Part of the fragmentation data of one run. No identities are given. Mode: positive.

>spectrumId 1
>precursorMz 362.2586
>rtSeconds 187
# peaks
{91.054, 44} {105.035, 74} {105.072, 83} {106.043, 43} {107.085, 45}
{109.101, 46} {121.100, 60} {123.115, 51} {124.081, 68} {125.092, 42}
{133.085, 60} {135.116, 51} {149.133, 41} {163.075, 572} {164.079, 82}
{205.195, 45} {214.147, 46} {215.178, 57} {226.148, 42} {230.137, 43}
{233.190, 221} {234.190, 56} {242.140, 46} {249.184, 78} {251.200, 443}
{252.204, 47} {267.189, 42} {269.206, 43} {280.227, 139} {308.222, 446}
{309.222, 84} {324.218, 180} {325.213, 70} {326.233, 1000} {327.233, 162}
{344.241, 72}
//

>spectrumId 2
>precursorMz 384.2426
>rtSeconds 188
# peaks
{81.095, 61} {113.027, 55} {183.029, 64} {185.114, 125} {193.087, 55}
{195.076, 58} {201.126, 90} {204.050, 58} {211.105, 55} {217.087, 61}
{217.131, 73} {221.137, 70} {223.090, 64} {224.088, 70} {238.107, 73}
{261.125, 58} {271.112, 55} {288.168, 67} {298.070, 64} {307.150, 58}
{307.192, 64} {308.228, 108} {309.209, 64} {311.185, 64} {317.102, 67}
{355.133, 67} {365.169, 47} {368.275, 61} {381.208, 50} {382.218, 1000}
//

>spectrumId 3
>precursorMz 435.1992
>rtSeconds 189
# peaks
{80.049, 51} {103.052, 80} {105.064, 82} {106.068, 49} {107.049, 1000}
{108.052, 137} {109.059, 53} {115.055, 67} {121.039, 133} {123.020, 47}
{133.067, 155} {139.050, 384} {155.084, 47} {185.071, 47} {199.076, 51}
{207.069, 49} {216.133, 51} {219.073, 53} {219.099, 55} {219.174, 49}
{221.048, 57} {225.141, 53} {247.150, 53} {262.116, 49} {292.066, 80}
{344.697, 55} {352.131, 55} {369.221, 51} {387.145, 74} {397.208, 51}
{403.212, 104} {403.712, 49} {408.140, 63} {414.201, 131} {417.178, 53}
{418.236, 59}
//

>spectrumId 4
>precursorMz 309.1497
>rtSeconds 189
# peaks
{107.048, 27} {107.089, 27} {109.102, 29} {117.055, 31} {121.039, 25}
{141.970, 28} {144.981, 28} {147.061, 28} {150.964, 25} {155.107, 32}
{160.049, 27} {165.094, 27} {167.067, 28} {171.053, 35} {172.939, 33}
{182.112, 37} {193.114, 25} {203.119, 28} {205.088, 27} {207.137, 33}
{212.935, 29} {223.007, 25} {225.090, 27} {233.190, 31} {233.223, 28}
{251.073, 25} {272.883, 29} {273.105, 27} {273.127, 42} {273.201, 27}
{290.688, 37} {291.134, 1000} {292.137, 301} {293.145, 47} {301.171, 32}
{307.151, 74}
//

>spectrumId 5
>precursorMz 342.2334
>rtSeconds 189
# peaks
{95.084, 162} {105.033, 322} {107.087, 81} {127.044, 153} {127.109, 81}
{141.054, 97} {141.089, 120} {153.097, 91} {155.032, 81} {162.070, 94}
{163.075, 1000} {164.077, 133} {169.057, 244} {170.052, 97} {171.101, 237}
{173.135, 104} {181.051, 78} {185.117, 192} {189.113, 182} {198.115, 88}
{207.175, 110} {213.167, 78} {224.131, 84} {228.124, 130} {231.178, 286}
{233.189, 81} {249.186, 361} {250.187, 123} {267.088, 101} {267.155, 88}
{267.195, 97} {291.132, 120} {296.216, 88} {324.216, 104} {325.223, 88}
{340.204, 175}
//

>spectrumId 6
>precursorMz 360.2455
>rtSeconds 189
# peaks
{105.033, 313} {106.037, 74} {107.054, 74} {113.099, 81} {127.039, 74}
{143.102, 74} {145.961, 74} {153.085, 81} {157.079, 77} {163.044, 77}
{163.075, 1000} {164.078, 121} {185.098, 87} {192.140, 81} {196.136, 84}
{214.176, 90} {228.164, 121} {233.191, 177} {244.149, 130} {249.188, 173}
{250.190, 81} {251.199, 201} {252.198, 167} {265.180, 99} {267.199, 96}
{269.209, 102} {278.212, 96} {308.219, 313} {309.222, 84} {316.122, 115}
{324.213, 161} {325.218, 121} {326.234, 316} {327.254, 93} {344.249, 124}
{358.258, 111}
//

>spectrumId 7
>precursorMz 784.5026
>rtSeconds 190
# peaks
{117.068, 296} {127.084, 284} {133.067, 407} {133.085, 481} {165.063, 284}
{182.104, 272} {213.130, 358} {231.096, 272} {265.169, 284} {283.167, 296}
{289.157, 272} {304.157, 272} {307.164, 469} {309.130, 531} {309.186, 284}
{353.102, 284} {353.225, 296} {363.175, 272} {388.184, 321} {424.190, 494}
{442.200, 272} {443.267, 284} {499.193, 346} {500.195, 395} {501.206, 308}
{563.325, 272} {568.661, 333} {602.308, 296} {725.307, 296} {727.472, 284}
{732.652, 321} {762.931, 296} {767.465, 1000} {768.461, 494} {769.387, 284}
{780.035, 284}
//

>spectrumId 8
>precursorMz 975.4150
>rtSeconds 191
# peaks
{107.050, 64} {108.053, 25} {110.033, 23} {126.051, 22} {133.062, 83}
{144.065, 30} {149.057, 45} {169.052, 23} {204.083, 32} {243.085, 24}
{254.164, 27} {267.085, 56} {269.083, 22} {274.088, 25} {289.107, 22}
{290.102, 24} {292.110, 29} {307.088, 24} {313.085, 22} {315.159, 122}
{316.159, 48} {332.166, 23} {494.242, 60} {495.225, 29} {496.184, 94}
{496.688, 71} {499.192, 1000} {500.197, 287} {501.198, 109} {523.265, 22}
{563.316, 22} {589.663, 22} {734.278, 64} {734.782, 115} {735.287, 28}
{735.790, 22}
//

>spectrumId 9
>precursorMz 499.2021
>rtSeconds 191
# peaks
{107.047, 689} {121.060, 244} {139.041, 244} {141.109, 233} {159.081, 233}
{181.051, 267} {185.079, 244} {187.070, 256} {233.141, 256} {239.068, 278}
{248.064, 233} {258.089, 278} {266.077, 289} {273.087, 256} {289.066, 244}
{295.136, 256} {299.156, 244} {313.087, 411} {315.193, 289} {337.105, 1000}
{338.113, 389} {369.110, 311} {403.122, 300} {406.146, 289} {409.121, 244}
{409.198, 256} {416.133, 278} {429.651, 244} {433.741, 267} {451.491, 267}
{462.259, 244} {496.184, 545} {496.282, 289} {496.683, 722} {497.190, 611}
{497.607, 267}
//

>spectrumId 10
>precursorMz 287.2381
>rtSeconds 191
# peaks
{99.079, 63} {103.057, 61} {105.027, 53} {107.085, 50} {109.102, 56}
{135.081, 66} {145.117, 53} {149.134, 40} {157.082, 66} {157.129, 58}
{167.108, 58} {172.098, 71} {181.045, 61} {182.123, 53} {184.169, 1000}
{185.178, 153} {186.176, 53} {195.139, 58} {224.166, 50} {229.132, 53}
{233.162, 66} {236.138, 56} {239.108, 50} {244.233, 56} {247.088, 48}
{253.078, 42} {253.113, 66} {270.165, 114} {271.200, 63} {275.108, 61}
{278.940, 58} {285.111, 85} {285.269, 53}
//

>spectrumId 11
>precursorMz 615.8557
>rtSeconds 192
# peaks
{84.042, 522} {149.062, 500} {185.092, 652} {189.093, 500} {200.112, 609}
{214.159, 1000} {225.136, 522} {233.120, 587} {238.125, 522} {243.088, 522}
{250.142, 587} {281.076, 522} {293.157, 609} {294.221, 522} {307.156, 674}
{312.160, 696} {317.173, 500} {344.177, 674} {356.199, 587} {376.189, 544}
{378.178, 500} {389.198, 544} {390.181, 500} {396.233, 631} {400.193, 587}
{425.482, 609} {438.208, 522} {453.262, 500} {499.090, 565} {532.191, 522}
{532.962, 522} {540.826, 631} {565.324, 674} {604.106, 587} {612.344, 609}
{614.347, 739}
//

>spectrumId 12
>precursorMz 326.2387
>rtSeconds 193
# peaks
{105.069, 77} {109.101, 122} {117.069, 83} {123.115, 83} {125.094, 104}
{133.102, 66} {135.078, 104} {135.118, 56} {137.095, 64} {149.097, 77}
{149.133, 89} {151.109, 68} {155.104, 70} {160.114, 64} {161.132, 130}
{163.075, 102} {163.145, 75} {168.109, 66} {177.127, 87} {181.051, 87}
{186.111, 83} {195.139, 137} {205.197, 66} {207.166, 70} {215.177, 234}
{233.189, 388} {234.191, 90} {249.180, 68} {251.199, 1000} {252.205, 154}
{269.209, 115} {280.225, 478} {281.229, 68} {295.143, 77} {308.222, 312}
{309.222, 85}
//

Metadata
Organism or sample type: Homo sapiens
Mass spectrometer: maXis
Preparation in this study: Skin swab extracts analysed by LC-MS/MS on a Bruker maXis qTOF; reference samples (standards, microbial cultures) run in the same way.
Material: skin swab
Data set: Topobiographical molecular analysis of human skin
